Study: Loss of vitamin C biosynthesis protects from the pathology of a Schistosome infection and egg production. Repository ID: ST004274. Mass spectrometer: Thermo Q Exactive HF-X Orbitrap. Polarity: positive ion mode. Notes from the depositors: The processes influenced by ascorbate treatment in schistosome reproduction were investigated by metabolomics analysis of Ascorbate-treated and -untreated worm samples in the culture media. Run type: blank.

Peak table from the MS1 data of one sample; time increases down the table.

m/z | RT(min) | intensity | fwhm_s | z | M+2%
166.127 | 1.72 | 1.6e5 | 11 | - | -
399.249 | 1.72 | 1.4e5 | 10 | - | -
665.459 | 1.72 | 8.4e4 | 10 | - | -
239.078 | 1.74 | 5.9e5 | 10 | - | -
170.128 | 1.74 | 2.7e5 | 21 | - | -
144.927 | 1.74 | 2.5e5 | 26 | - | -
223.063 | 1.74 | 1.7e5 | 31 | - | -
160.901 | 1.74 | 1.5e5 | 11 | - | -
166.047 | 1.74 | 1.5e5 | 14 | - | -
151.015 | 1.74 | 1.2e5 | 14 | - | -
182.081 | 1.74 | 9.7e4 | 7 | - | -
279.093 | 1.74 | 7.8e4 | 7 | - | -
128.953 | 1.76 | 3.3e5 | 28 | - | -
204.994 | 1.76 | 1.7e5 | 18 | - | -
226.083 | 1.76 | 1.5e5 | 17 | - | -
675.259 | 1.76 | 1.4e5 | 17 | - | -
162.076 | 1.76 | 1.4e5 | 26 | - | -
176.139 | 1.76 | 7.3e4 | 8 | - | -
172.096 | 1.78 | 9.7e4 | 7 | - | -
199.055 | 1.78 | 7.6e4 | 7 | - | -
101.071 | 1.78 | 6.6e4 | 7 | - | -
221.084 | 1.82 | 1.2e5 | 6 | - | -
104.992 | 1.84 | 2.4e5 | 10 | - | -
80.948 | 1.84 | 1.8e5 | 8 | - | -
96.922 | 1.84 | 1.7e5 | 16 | - | -
446.118 | 1.84 | 1.7e5 | 23 | - | -
441.150 | 1.84 | 1.4e5 | 14 | - | -
463.146 | 1.84 | 1.2e5 | 13 | - | -
581.240 | 1.84 | 8.1e4 | 6 | - | -
250.050 | 1.86 | 1.3e6 | 15 | - | -
243.182 | 1.86 | 4.6e5 | 44 | - | -
122.096 | 1.86 | 4.5e5 | 18 | - | -
78.956 | 1.86 | 3.4e5 | 15 | - | -
112.895 | 1.86 | 1.9e5 | 8 | - | -
441.130 | 1.86 | 1.8e5 | 20 | - | -
94.929 | 1.86 | 1.7e5 | 16 | - | -
659.286 | 1.86 | 1.5e5 | 15 | - | -
410.164 | 1.86 | 1.3e5 | 7 | - | -
445.164 | 1.86 | 1.1e5 | 10 | - | -
131.162 | 1.86 | 1.0e5 | 9 | - | -
